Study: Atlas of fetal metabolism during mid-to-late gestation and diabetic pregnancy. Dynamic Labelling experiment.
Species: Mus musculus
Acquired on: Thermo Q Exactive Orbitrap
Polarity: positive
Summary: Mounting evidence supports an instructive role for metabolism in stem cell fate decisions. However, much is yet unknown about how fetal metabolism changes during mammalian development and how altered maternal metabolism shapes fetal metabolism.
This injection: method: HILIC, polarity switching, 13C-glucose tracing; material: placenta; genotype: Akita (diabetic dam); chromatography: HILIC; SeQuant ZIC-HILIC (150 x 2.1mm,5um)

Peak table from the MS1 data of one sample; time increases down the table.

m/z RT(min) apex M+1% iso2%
155.0810 21.42 4.0e3 - -
234.0640 21.42 4.0e3 - -
209.0594 21.42 3.4e3 - -
112.1081 21.42 3.1e3 - -
354.2088 21.42 3.0e3 - -
111.0917 21.42 2.9e3 - -
400.8814 21.47 9.0e3 - -
256.9327 21.52 1.4e4 - -
690.7938 21.52 8.0e3 - -
143.0811 21.52 5.5e3 - -
278.9019 21.52 3.6e3 - -
282.9243 21.52 2.9e3 - -
658.7855 21.52 2.5e3 - -
445.1632 21.58 2.0e4 20 -
423.1810 21.58 9.5e3 - -
416.8703 21.58 7.9e3 - -
153.1018 21.58 4.9e3 - -
234.0878 21.58 4.6e3 - -
209.1535 21.58 3.2e3 - -
188.1279 21.58 3.0e3 - -
188.0913 21.58 3.0e3 - -
452.3190 21.58 2.8e3 - -
158.0267 21.58 2.7e3 - -
227.2001 21.58 2.5e3 - -
120.1018 21.63 2.8e4 - -
254.0625 21.63 6.0e3 - -
174.1119 21.63 3.5e3 - -
162.0700 21.63 3.1e3 - -
212.1028 21.69 4.2e4 - -
212.1080 21.69 2.0e4 - -
124.0966 21.69 5.2e3 - -
73.0652 21.69 3.7e3 - -
259.9635 21.69 3.4e3 - -
463.1449 21.69 3.4e3 - -
299.9556 21.69 3.2e3 - -
222.9624 21.69 3.2e3 - -
317.9412 21.69 3.2e3 - -
687.9233 21.69 3.1e3 - -
594.8055 21.69 2.9e3 - -
279.1001 21.69 2.6e3 - -
317.9327 21.69 2.5e3 - -
201.1227 21.75 2.8e3 - -
136.1117 21.75 2.5e3 - -
157.1219 21.80 4.8e3 - -
262.1233 21.80 4.7e3 - -
222.9453 21.80 2.9e3 - -
225.1839 21.80 2.7e3 - -
201.1116 21.80 2.7e3 - -
234.1842 21.80 2.6e3 - -
85.0399 21.80 2.6e3 - -
145.0184 21.85 5.8e4 - -
225.1226 21.85 5.0e3 - -
160.9664 21.85 4.1e3 - -
198.9958 21.85 4.0e3 - -
84.0811 21.85 3.5e3 - -
194.1364 21.85 3.5e3 - -
140.0130 21.85 3.2e3 - -
315.9278 21.85 3.1e3 - -
240.1414 21.91 1.9e4 - -
251.0535 21.91 1.2e4 - -
199.9798 21.91 1.1e4 - -
124.1119 21.91 3.8e3 - -
102.0131 21.97 7.5e4 - -
212.0861 21.97 4.2e4 - -
219.9822 21.97 1.7e4 - -
212.0717 21.97 5.3e3 - -
175.0000 21.97 5.2e3 - -
153.0654 21.97 3.8e3 - -
379.8983 21.97 3.1e3 - -
223.1682 21.97 2.6e3 - -
212.0838 22.02 5.3e4 - -
139.0290 22.02 1.7e4 - -
196.0799 22.02 1.4e4 - -
173.0164 22.02 4.5e3 - -
316.9115 22.02 4.3e3 - -
374.9018 22.08 6.7e4 15 9
273.9590 22.08 2.2e4 - -
162.0449 22.08 1.2e4 - -
234.9668 22.08 9.1e3 - -
300.9215 22.08 7.8e3 - -
165.0082 22.08 6.9e3 - -
126.0539 22.08 5.0e3 - -
195.9822 22.08 4.5e3 - -
187.1071 22.08 3.6e3 - -
175.9971 22.08 3.1e3 - -
220.9241 22.08 3.1e3 - -
253.1787 22.08 2.8e3 - -
168.1014 22.08 2.7e3 - -
282.9243 22.08 2.5e3 - -
212.1050 22.13 4.8e4 - -
163.0289 22.13 3.9e4 - -
156.9864 22.13 1.2e4 - -
112.0756 22.13 8.4e3 - -
222.9950 22.13 6.6e3 - -
242.1572 22.13 6.0e3 - -
170.0807 22.13 3.3e3 - -
195.0833 22.13 2.6e3 - -
215.0936 22.18 2.6e4 - -
312.8986 22.18 6.2e3 - -
612.8157 22.18 5.4e3 - -
